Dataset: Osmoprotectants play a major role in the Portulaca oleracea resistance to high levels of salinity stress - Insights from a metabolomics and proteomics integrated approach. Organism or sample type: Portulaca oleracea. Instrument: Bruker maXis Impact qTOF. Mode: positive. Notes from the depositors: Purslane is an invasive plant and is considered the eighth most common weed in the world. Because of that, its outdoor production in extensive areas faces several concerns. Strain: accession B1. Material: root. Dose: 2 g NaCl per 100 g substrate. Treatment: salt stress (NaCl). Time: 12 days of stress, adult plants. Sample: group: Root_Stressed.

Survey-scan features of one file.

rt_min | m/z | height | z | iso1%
7.80 | 379.1 | 3.4e3 | - | -
7.84 | 149.0 | 6.2e3 | - | -
8.30 | 382.1 | 4.8e3 | - | -
8.36 | 391.1 | 2.6e3 | - | -
8.37 | 223.1 | 3.6e3 | - | -
8.38 | 195.1 | 2.7e3 | - | -
8.64 | 534.2 | 2.7e3 | - | -
8.65 | 206.1 | 6.1e3 | - | -
8.65 | 252.1 | 3.0e3 | - | -
8.79 | 600.3 | 2.7e3 | - | -
8.80 | 267.1 | 5.2e3 | - | -
8.80 | 249.1 | 2.9e3 | - | -
8.83 | 506.2 | 2.9e3 | - | -
8.92 | 219.1 | 5.9e3 | - | -
8.93 | 237.1 | 6.0e3 | - | -
9.08 | 312.1 | 6.4e3 | 1 | 22
9.19 | 514.2 | 3.6e3 | - | -
9.24 | 178.0 | 3.3e3 | - | -
9.25 | 164.1 | 6.0e3 | - | -
9.26 | 180.1 | 6.2e3 | - | -
10.12 | 438.1 | 2.6e3 | - | -
10.64 | 339.1 | 7.3e3 | 1 | 32
10.66 | 325.1 | 5.7e3 | - | -
10.66 | 341.1 | 3.6e3 | - | -
11.19 | 418.2 | 5.0e3 | - | -
11.39 | 173.2 | 3.1e3 | - | -
11.60 | 226.2 | 1.3e4 | 1 | 18
11.87 | 84.1 | 1.0e4 | - | -
12.35 | 102.1 | 3.6e3 | - | -
12.58 | 175.1 | 2.9e3 | - | -
12.60 | 228.2 | 6.2e3 | 1 | 26
12.61 | 211.2 | 3.6e3 | - | -
12.61 | 193.2 | 3.1e3 | - | -
12.61 | 250.2 | 2.7e3 | - | -
12.77 | 158.2 | 4.3e3 | - | -
12.88 | 142.0 | 3.0e3 | - | -
12.96 | 256.3 | 3.0e3 | - | -
13.05 | 87.0 | 9.7e3 | - | -
13.12 | 98.5 | 4.8e3 | - | -
13.14 | 96.0 | 6.4e3 | - | -
13.24 | 193.0 | 1.5e4 | - | -
13.25 | 211.0 | 8.6e3 | - | -
13.52 | 194.1 | 2.6e3 | - | -
13.62 | 193.0 | 1.4e4 | - | -
13.63 | 211.0 | 8.9e3 | - | -
13.80 | 288.3 | 3.8e3 | - | -
13.90 | 118.1 | 1.1e4 | - | -
14.01 | 118.1 | 1.1e4 | - | -
14.01 | 167.1 | 2.8e3 | - | -
14.06 | 451.2 | 3.8e3 | - | -
14.10 | 144.0 | 2.7e3 | - | -
14.11 | 194.1 | 2.7e3 | - | -
14.13 | 118.1 | 1.0e4 | - | -
14.17 | 118.1 | 1.0e4 | - | -
14.17 | 306.1 | 1.7e4 | - | -
14.19 | 461.1 | 4.7e3 | - | -
14.20 | 538.0 | 4.1e3 | - | -
14.20 | 240.1 | 3.3e3 | - | -
14.20 | 396.1 | 4.3e3 | 1 | 32
14.21 | 394.1 | 9.8e3 | 1 | 25
14.22 | 323.1 | 3.5e4 | 1 | 20
14.22 | 456.1 | 2.8e3 | - | -
14.22 | 305.1 | 1.6e5 | 1 | 16
14.22 | 284.3 | 1.2e4 | 1 | 24
14.22 | 345.1 | 4.9e3 | 1 | 25
14.22 | 479.1 | 4.7e3 | 1 | 38
14.22 | 719.2 | 4.0e3 | 1 | 49
14.22 | 193.0 | 3.0e3 | - | -
14.22 | 481.1 | 2.6e3 | - | -
14.22 | 742.2 | 2.6e3 | - | -
14.23 | 438.1 | 3.0e3 | - | -
14.23 | 118.1 | 1.2e4 | - | -
14.23 | 376.1 | 3.0e3 | - | -
14.25 | 175.1 | 3.3e3 | - | -
14.26 | 354.3 | 5.4e3 | - | -
14.26 | 359.2 | 3.0e3 | - | -
14.26 | 175.1 | 3.3e3 | - | -
14.27 | 118.1 | 1.1e4 | - | -
14.37 | 118.1 | 1.1e4 | - | -
14.46 | 89.0 | 6.8e3 | - | -
14.46 | 451.2 | 3.6e3 | - | -
14.48 | 118.1 | 1.1e4 | - | -
14.48 | 256.9 | 3.0e3 | - | -
14.48 | 107.0 | 3.6e3 | - | -
14.49 | 106.0 | 7.3e3 | - | -
14.49 | 243.9 | 6.5e3 | - | -
14.49 | 111.0 | 3.8e3 | - | -
14.51 | 97.0 | 2.1e4 | - | -
14.53 | 98.0 | 8.5e3 | - | -
14.54 | 88.0 | 1.3e4 | - | -
14.55 | 108.5 | 1.4e4 | - | -
14.55 | 245.9 | 3.1e3 | - | -
14.57 | 233.9 | 3.2e3 | - | -
14.59 | 100.5 | 6.4e3 | - | -
14.60 | 144.0 | 3.2e3 | - | -
14.63 | 109.5 | 6.5e3 | - | -
14.64 | 116.0 | 3.2e3 | - | -
14.66 | 201.0 | 2.6e3 | - | -
14.67 | 263.9 | 2.9e3 | - | -
14.68 | 149.0 | 3.5e3 | - | -
14.68 | 284.9 | 3.0e3 | - | -
14.71 | 149.0 | 3.7e3 | - | -
14.74 | 99.5 | 1.5e4 | - | -
14.77 | 261.9 | 5.7e3 | - | -
14.78 | 118.1 | 1.0e4 | - | -
14.81 | 284.3 | 3.0e3 | - | -
14.83 | 118.1 | 9.3e3 | - | -
14.86 | 395.2 | 2.8e3 | - | -
14.88 | 284.3 | 2.7e3 | - | -
14.88 | 365.1 | 3.2e3 | - | -
14.90 | 118.1 | 9.2e3 | - | -
14.90 | 124.1 | 3.5e3 | - | -
14.90 | 357.3 | 2.8e3 | - | -
14.92 | 339.3 | 3.9e3 | - | -
14.93 | 149.0 | 8.1e3 | - | -
14.93 | 118.1 | 8.0e3 | - | -
14.94 | 167.0 | 3.9e3 | - | -
15.00 | 282.3 | 2.8e3 | - | -
15.00 | 339.3 | 5.5e3 | - | -
15.00 | 307.2 | 4.6e3 | - | -
15.02 | 329.2 | 4.6e3 | - | -
15.05 | 220.0 | 3.0e3 | - | -
15.06 | 339.3 | 7.1e3 | - | -
15.06 | 124.1 | 4.0e3 | - | -
15.07 | 223.1 | 2.7e3 | - | -
15.08 | 279.2 | 7.6e3 | - | -
15.08 | 317.1 | 7.3e3 | - | -
15.09 | 149.0 | 8.6e4 | - | -
15.09 | 338.3 | 2.5e4 | - | -
15.09 | 276.1 | 2.9e3 | - | -
15.10 | 301.1 | 7.5e4 | 1 | 17
15.10 | 316.1 | 3.2e3 | - | -
15.10 | 446.2 | 3.0e3 | - | -
15.10 | 205.1 | 2.9e4 | 1 | 15
15.10 | 279.2 | 8.6e3 | 1 | 20
15.10 | 579.3 | 5.1e3 | - | -
15.11 | 150.0 | 8.0e3 | - | -
15.14 | 124.1 | 4.9e3 | - | -
15.25 | 228.2 | 5.5e3 | - | -
15.26 | 282.3 | 4.2e3 | - | -
15.27 | 118.1 | 6.8e3 | - | -
15.29 | 228.2 | 7.3e3 | 1 | 16
15.30 | 722.5 | 3.7e3 | 1 | 48
15.32 | 635.5 | 3.5e3 | - | -
15.32 | 683.4 | 4.1e3 | 1 | 38
15.32 | 327.2 | 3.3e3 | - | -
15.34 | 634.5 | 8.4e3 | - | -
15.34 | 295.2 | 7.6e3 | 1 | 17
15.34 | 678.5 | 6.1e3 | - | -
15.35 | 639.4 | 5.4e3 | 1 | 50
15.35 | 262.2 | 3.7e3 | - | -
15.36 | 590.4 | 1.1e4 | 1 | 37
15.36 | 327.3 | 5.3e3 | 1 | 29
15.36 | 257.2 | 2.6e3 | - | -
15.37 | 315.2 | 1.7e4 | 1 | 23
15.37 | 595.4 | 5.3e3 | - | -
15.37 | 371.3 | 3.8e3 | - | -
15.38 | 547.4 | 6.4e3 | - | -
15.38 | 546.4 | 1.1e4 | - | -
15.38 | 551.4 | 6.8e3 | 1 | 40
15.39 | 158.2 | 3.7e3 | - | -
15.40 | 383.3 | 6.4e3 | - | -
15.40 | 507.3 | 9.6e3 | 1 | 35
15.40 | 397.3 | 3.6e3 | 1 | 42
15.41 | 339.3 | 1.1e4 | - | -
15.41 | 502.4 | 7.0e3 | 1 | 36
15.41 | 458.3 | 5.7e3 | 1 | 30
15.42 | 375.3 | 1.5e4 | 1 | 23
15.42 | 419.3 | 1.3e4 | 1 | 33
15.42 | 463.3 | 1.1e4 | 1 | 33
15.42 | 441.3 | 3.3e3 | - | -
15.42 | 227.1 | 5.3e3 | - | -
15.43 | 331.2 | 3.0e3 | - | -
15.44 | 425.2 | 1.4e4 | 1 | 28
15.44 | 441.2 | 3.3e3 | - | -
15.48 | 254.2 | 8.4e3 | 1 | 23
15.48 | 550.6 | 3.9e3 | - | -
15.50 | 270.3 | 4.9e3 | - | -
15.52 | 522.6 | 4.5e3 | - | -
15.54 | 124.1 | 9.7e3 | - | -
15.62 | 329.2 | 1.7e4 | 1 | 25
15.63 | 219.1 | 4.8e3 | - | -
15.63 | 345.1 | 2.9e3 | - | -
15.68 | 547.4 | 3.6e3 | - | -
15.68 | 102.1 | 9.7e3 | - | -
15.68 | 309.2 | 3.4e3 | - | -
15.69 | 280.3 | 3.8e3 | - | -
15.71 | 570.5 | 5.2e3 | - | -
15.71 | 251.0 | 4.9e3 | - | -
15.71 | 650.4 | 2.8e3 | 1 | 52
15.73 | 606.4 | 4.1e3 | 1 | 40
15.73 | 600.5 | 2.8e3 | - | -
15.74 | 273.1 | 7.2e3 | - | -
15.76 | 567.3 | 4.3e3 | - | -
15.76 | 556.4 | 3.9e3 | 1 | 52
15.76 | 562.3 | 3.0e3 | 1 | 50
15.77 | 561.4 | 3.1e3 | - | -
15.78 | 523.3 | 4.2e3 | 1 | 41
15.78 | 102.1 | 9.7e3 | - | -
15.79 | 517.4 | 3.6e3 | - | -
